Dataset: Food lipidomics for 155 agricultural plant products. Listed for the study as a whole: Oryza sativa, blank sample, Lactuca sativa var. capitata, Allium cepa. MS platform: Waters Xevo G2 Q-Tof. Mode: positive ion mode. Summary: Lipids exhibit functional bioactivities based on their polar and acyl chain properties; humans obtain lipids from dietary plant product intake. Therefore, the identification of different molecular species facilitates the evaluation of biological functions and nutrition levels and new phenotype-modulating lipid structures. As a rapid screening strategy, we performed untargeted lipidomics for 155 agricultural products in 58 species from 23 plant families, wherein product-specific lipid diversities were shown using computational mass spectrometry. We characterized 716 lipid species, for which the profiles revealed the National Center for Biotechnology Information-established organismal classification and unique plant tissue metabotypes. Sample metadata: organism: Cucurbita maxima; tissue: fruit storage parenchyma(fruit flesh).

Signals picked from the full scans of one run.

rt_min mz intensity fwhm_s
7.69 924.759 6.2e2 12
7.69 690.516 4.6e2 8
7.69 716.518 3.6e2 14
7.69 169.130 3.5e2 11
7.72 1011.830 9.5e2 8
7.72 831.742 8.1e2 5
7.72 930.804 8.0e2 7
7.72 923.799 5.8e2 9
7.72 982.798 5.3e2 7
7.72 695.453 3.6e2 7
7.72 965.769 3.3e2 9
7.72 832.730 2.7e2 7
7.75 923.773 6.4e2 7
7.75 852.692 5.8e2 7
7.75 908.758 4.9e2 10
7.75 756.559 3.1e2 11
7.77 819.726 8.7e2 5
7.77 167.032 4.2e2 7
7.77 691.500 3.3e2 6
7.78 1021.813 6.0e2 12
7.78 962.807 4.6e2 4
7.78 859.734 4.4e2 3
7.79 644.589 5.7e2 5
7.79 769.711 4.2e2 3
7.79 938.734 3.8e2 5
7.79 671.474 3.6e2 13
7.80 710.462 7.7e2 14
7.80 715.440 3.4e2 8
7.80 809.729 3.2e2 7
7.80 823.652 2.8e2 7
7.82 749.621 8.6e2 5
7.82 858.766 5.5e2 6
7.82 167.035 4.0e2 20
7.84 188.955 7.0e2 3
7.84 149.923 5.4e2 5
7.84 190.962 4.6e2 11
7.84 772.603 3.8e2 5
7.84 943.800 3.7e2 7
7.86 573.491 4.1e2 20
7.86 1022.812 3.3e2 24
7.87 993.780 7.3e2 12
7.87 573.474 3.9e2 7
7.87 279.155 2.7e2 10
7.88 975.781 8.8e2 9
7.88 993.795 7.3e2 8
7.88 821.642 3.7e2 6
7.90 690.504 9.6e2 9
7.90 954.810 6.4e2 6
7.90 959.809 4.6e2 8
7.90 962.623 4.4e2 8
7.90 747.572 3.5e2 9
7.90 775.608 2.7e2 5
7.91 1001.874 9.6e2 8
7.91 872.619 6.2e2 6
7.91 597.479 6.0e2 4
7.91 893.699 6.0e2 11
7.91 714.502 4.9e2 9
7.91 928.771 4.4e2 7
7.91 711.470 4.2e2 19
7.91 575.490 3.5e2 10
7.94 1000.842 8.6e2 12
7.94 900.803 5.9e2 7
7.94 716.510 2.9e2 10
7.96 958.820 6.6e2 8
7.96 970.797 4.3e2 8
7.96 992.782 2.4e2 14
7.99 170.130 1.0e3 17
7.99 696.632 9.5e2 7
7.99 712.492 6.8e2 16
7.99 952.798 6.5e2 6
7.99 860.745 5.1e2 8
7.99 171.149 4.4e2 11
7.99 1014.863 3.8e2 10
8.00 697.628 9.0e2 6
8.00 917.671 7.9e2 5
8.00 968.816 4.0e2 6
8.02 1012.854 9.9e2 9
8.02 821.650 5.7e2 11
8.02 1027.876 4.6e2 7
8.02 207.157 4.1e2 7
8.02 693.449 4.0e2 6
8.03 392.293 4.4e2 3
8.04 642.595 8.0e2 6
8.04 149.016 7.2e2 2
8.04 822.641 5.3e2 5
8.04 984.826 4.4e2 9
8.04 199.170 3.9e2 14
8.05 967.806 6.8e2 11
8.05 963.799 5.2e2 6
8.05 1003.811 3.7e2 7
8.06 952.814 3.2e2 6
8.07 910.769 4.2e2 6
8.07 900.762 3.4e2 4
8.07 1038.866 2.4e2 3
8.08 886.758 2.5e2 4
8.09 537.417 1.0e3 2
8.09 690.499 9.9e2 6
8.09 684.634 8.4e2 4
8.09 758.567 5.3e2 21
8.09 171.152 4.2e2 2
8.10 956.823 6.2e2 7
8.10 671.466 4.5e2 6
8.10 993.777 4.5e2 5
8.10 392.289 4.1e2 10
8.10 910.810 3.8e2 6
8.11 1049.852 7.1e2 4
8.11 1067.838 6.6e2 3
8.11 682.634 6.2e2 6
8.11 683.659 4.6e2 5
8.11 966.746 4.4e2 4
8.11 149.936 4.2e2 3
8.11 966.773 6.1e2 9
8.11 794.594 3.0e2 6
8.12 858.770 6.0e2 5
8.12 712.483 5.2e2 8
8.12 1049.870 3.7e2 5
8.12 1070.352 2.8e2 4
8.12 177.052 2.7e2 4
8.12 717.525 2.5e2 3
8.13 809.742 8.4e2 14
8.13 682.662 6.9e2 5
8.13 149.026 6.4e2 15
8.13 199.172 3.1e2 10
8.14 976.874 6.3e2 5
8.16 868.679 7.1e2 9
8.16 147.929 6.3e2 6
8.16 1050.849 5.5e2 11
8.16 190.953 5.4e2 6
8.16 934.807 5.0e2 8
8.16 920.815 3.8e2 5
8.16 574.498 2.4e2 8
8.18 867.651 4.8e2 8
8.18 967.764 3.5e2 12
8.18 575.498 3.1e2 9
8.20 1002.881 1.0e3 9
8.20 965.757 8.7e2 12
8.20 960.818 5.6e2 5
8.20 129.105 3.7e2 6
8.20 714.507 3.3e2 9
8.21 573.489 5.9e2 12
8.21 756.535 2.9e2 12
8.24 928.788 9.7e2 8
8.24 855.741 4.5e2 6
8.24 930.800 4.1e2 7
8.24 990.863 4.1e2 7
8.24 872.556 3.8e2 10
8.24 946.770 3.7e2 9
8.24 713.492 3.3e2 9
8.24 209.081 2.6e2 6
8.24 757.546 2.3e2 14
8.26 942.810 9.4e2 9
8.26 149.932 7.2e2 10
8.26 188.962 5.6e2 12
8.26 920.692 5.4e2 6
8.26 1023.818 5.2e2 12
8.26 895.692 4.4e2 6
8.26 693.453 4.4e2 13
8.26 759.569 2.7e2 14
8.28 776.601 5.9e2 9
8.28 986.818 4.6e2 8
8.28 169.133 4.2e2 5
8.28 881.739 3.9e2 5
8.28 711.469 3.6e2 5
8.28 1051.835 2.7e2 3
8.29 1014.858 9.0e2 5
8.29 968.823 6.7e2 8
8.29 837.754 4.7e2 4
8.31 912.797 8.3e2 6
8.31 147.934 8.0e2 12
8.31 911.783 5.4e2 5
8.31 167.035 5.3e2 7
8.31 954.818 4.5e2 7
8.31 715.652 3.8e2 5
8.31 965.725 3.7e2 5
8.31 1029.906 2.4e2 7
8.32 689.491 7.2e2 9
8.32 693.431 6.9e2 9
8.32 1028.886 5.9e2 5
8.32 775.616 5.0e2 11
8.32 573.482 4.4e2 6
8.32 969.810 3.9e2 6
8.32 693.464 3.4e2 6
8.32 171.148 3.1e2 3
8.32 700.661 2.7e2 5
8.33 392.293 3.4e2 6
8.33 973.812 2.7e2 5
8.34 993.790 1.0e3 7
8.34 690.497 6.1e2 10
8.34 954.800 5.0e2 6
8.34 279.158 2.6e2 5
8.34 717.435 2.4e2 8
8.35 149.022 1.1e3 3
8.35 1022.820 7.0e2 3
8.35 698.635 6.2e2 6
8.35 1015.855 5.5e2 10
8.35 988.823 3.2e2 2
8.35 905.726 2.7e2 11
8.36 882.769 3.6e2 6
8.36 1005.795 3.5e2 5
8.36 776.617 2.9e2 3
8.36 1016.874 2.9e2 4
8.36 207.161 2.8e2 8
8.36 1049.866 2.8e2 7
8.37 1004.822 5.7e2 4
8.37 810.767 5.6e2 4
8.38 710.477 7.6e2 22
8.38 760.575 4.2e2 5
8.38 969.825 3.7e2 5
8.38 1004.763 2.8e2 3
8.38 1015.806 2.4e2 4
8.39 926.773 6.0e2 4
8.39 827.697 3.4e2 3
8.39 672.454 3.2e2 4
8.39 976.788 2.5e2 2
8.40 762.709 3.3e2 3
8.40 714.490 2.7e2 8
8.41 864.793 4.3e2 6
8.41 129.106 3.6e2 5
8.41 338.335 3.6e2 7
8.41 169.134 3.5e2 6
8.41 537.428 6.0e2 8
8.41 1004.806 4.5e2 6
8.41 717.518 2.5e2 4
8.43 758.563 4.4e2 6
8.44 870.719 8.6e2 6
8.44 862.747 5.3e2 3
8.44 927.793 5.1e2 6
8.44 936.799 5.1e2 8
8.44 980.848 4.7e2 5
8.45 978.850 8.5e2 6
8.45 693.456 4.9e2 5
8.45 427.384 3.5e2 9
8.45 872.747 3.0e2 8
8.45 937.828 2.8e2 5
8.47 978.866 9.4e2 4
8.47 905.791 5.8e2 11
8.47 972.858 2.7e2 10
8.49 149.930 6.4e2 6
8.49 904.818 6.2e2 8
8.49 575.500 5.6e2 8
8.49 716.518 4.9e2 7
8.49 671.460 4.9e2 9
8.49 756.555 4.1e2 8
8.49 1023.832 3.2e2 6
8.51 170.129 1.0e3 8
8.51 837.744 6.0e2 12
8.51 878.821 4.0e2 6
8.51 1031.826 3.7e2 8
8.51 963.836 3.1e2 7
8.51 576.493 2.4e2 9
8.52 990.868 1.0e3 7
8.52 944.816 8.7e2 10
8.52 710.449 6.0e2 8
8.52 881.741 5.6e2 6
8.52 690.493 5.0e2 10
8.52 930.787 4.3e2 6
8.52 946.829 3.3e2 10
8.52 130.052 3.1e2 9
8.52 1143.348 2.8e2 7
8.52 1005.758 2.7e2 9
8.53 948.824 6.5e2 9
8.53 930.816 6.0e2 8
8.55 1006.781 6.0e2 6
8.55 693.443 5.6e2 14
8.55 1005.798 2.8e2 5
8.58 912.785 1.0e3 5
8.58 975.784 5.5e2 9
8.58 914.814 5.3e2 9
8.58 1004.824 5.2e2 7
8.60 712.653 8.2e2 5
8.60 996.790 6.4e2 10
8.60 922.728 5.0e2 4
8.61 837.790 9.5e2 10
8.61 190.958 7.2e2 17
8.61 975.744 6.9e2 9
8.61 689.500 4.8e2 6
8.61 695.479 4.0e2 10
8.61 945.825 4.0e2 5
8.61 906.746 3.7e2 8
8.61 977.772 3.3e2 6
8.61 930.834 3.0e2 8
8.61 756.548 2.7e2 7
8.63 775.600 9.6e2 11
8.63 427.371 3.7e2 3
8.63 573.473 3.0e2 6
8.63 970.813 2.7e2 8
8.63 1016.890 2.6e2 9
8.63 694.447 2.6e2 7
8.64 690.592 5.6e2 8
8.65 688.481 8.7e2 9
8.65 971.836 5.4e2 5
8.65 921.736 4.8e2 7
8.65 1016.874 4.1e2 7
8.65 714.508 3.7e2 20
8.65 171.151 3.0e2 17
8.65 907.756 2.8e2 8
8.65 1075.877 2.8e2 10
8.67 943.841 9.3e2 10
8.67 836.782 6.7e2 3
8.67 299.269 3.7e2 4
8.67 199.169 3.1e2 10
8.67 171.128 2.6e2 9
8.68 803.627 6.8e2 7
8.68 203.181 6.7e2 7
8.68 745.658 6.3e2 5
8.68 795.503 6.2e2 6
8.68 671.447 5.1e2 5
8.68 573.486 3.8e2 4
8.68 793.469 3.7e2 4
8.69 709.596 9.9e2 7
8.69 904.813 4.1e2 3
8.69 929.842 4.0e2 5
8.69 776.591 3.7e2 23
8.71 149.024 7.8e2 32
8.71 709.566 4.5e2 6
8.71 392.288 4.5e2 7
8.71 217.194 4.4e2 5
8.71 725.563 3.9e2 5
8.73 1050.859 1.1e3 3
8.73 672.465 2.4e2 4
8.73 678.619 8.3e2 8
8.73 889.801 7.3e2 6
8.73 690.523 3.1e2 3
8.73 1079.878 2.9e2 5
8.73 719.644 2.6e2 3
8.73 209.083 2.4e2 5
8.74 1003.811 5.6e2 4
8.74 1019.809 4.3e2 3
8.74 689.477 3.5e2 1
8.74 338.339 2.8e2 6
8.74 536.443 4.3e2 6
8.74 171.149 3.2e2 2
8.74 279.156 3.1e2 6
8.74 760.669 2.6e2 5
8.74 147.932 9.5e2 9
8.74 690.498 8.2e2 10
8.74 188.961 7.6e2 3
8.74 995.788 7.5e2 2
8.74 938.821 7.4e2 6
8.74 866.827 4.4e2 2
8.74 171.133 3.6e2 1
8.74 163.113 3.5e2 11
8.74 830.725 2.4e2 2
8.75 888.787 8.8e2 2
8.75 149.933 8.2e2 10
8.75 1003.824 7.2e2 2
8.75 938.798 5.4e2 4
8.75 929.805 4.4e2 2
8.75 746.682 3.9e2 3
8.75 838.767 3.8e2 3
8.75 794.591 2.7e2 3
8.75 839.787 2.6e2 6
8.75 689.499 5.4e2 4
8.75 1038.837 5.0e2 5
8.75 712.486 4.9e2 3
8.76 673.590 1.0e3 6
8.76 674.598 7.3e2 5
8.76 1049.867 6.6e2 3
8.76 1035.819 4.4e2 3
8.76 871.562 2.4e2 11
8.77 693.442 4.2e2 4
8.77 746.657 3.3e2 8
8.77 661.585 3.2e2 4
8.78 856.740 1.0e3 6
8.79 691.632 7.5e2 6
8.79 864.790 6.8e2 4
8.79 967.867 6.7e2 5
8.79 1080.863 4.0e2 5
8.79 981.875 3.4e2 6
8.79 711.496 2.9e2 3
8.80 871.713 9.6e2 5
8.80 928.832 7.5e2 8
8.80 980.885 5.4e2 5
8.80 395.372 4.8e2 8
8.80 922.851 4.6e2 4
8.80 906.793 3.5e2 5
8.80 924.808 3.3e2 5
8.80 577.517 3.3e2 8
8.81 966.866 6.8e2 4
8.81 906.836 4.7e2 5
8.81 711.462 4.3e2 9
8.81 938.841 4.2e2 9
8.81 758.557 3.8e2 6
8.81 338.339 3.3e2 4
8.82 851.665 4.0e2 5
8.82 575.489 2.9e2 10
8.83 890.811 7.5e2 6
8.83 894.829 5.4e2 3
8.83 167.035 3.9e2 18
8.85 1035.796 7.2e2 4
8.85 889.797 4.3e2 7
8.85 1006.910 3.2e2 4
8.86 791.738 9.6e2 5
8.86 888.806 7.5e2 7
8.86 689.490 6.8e2 13
8.86 890.828 3.4e2 8
8.86 1218.385 3.4e2 2
8.86 883.755 3.2e2 5
8.88 920.823 8.4e2 9
8.88 1048.868 5.8e2 3
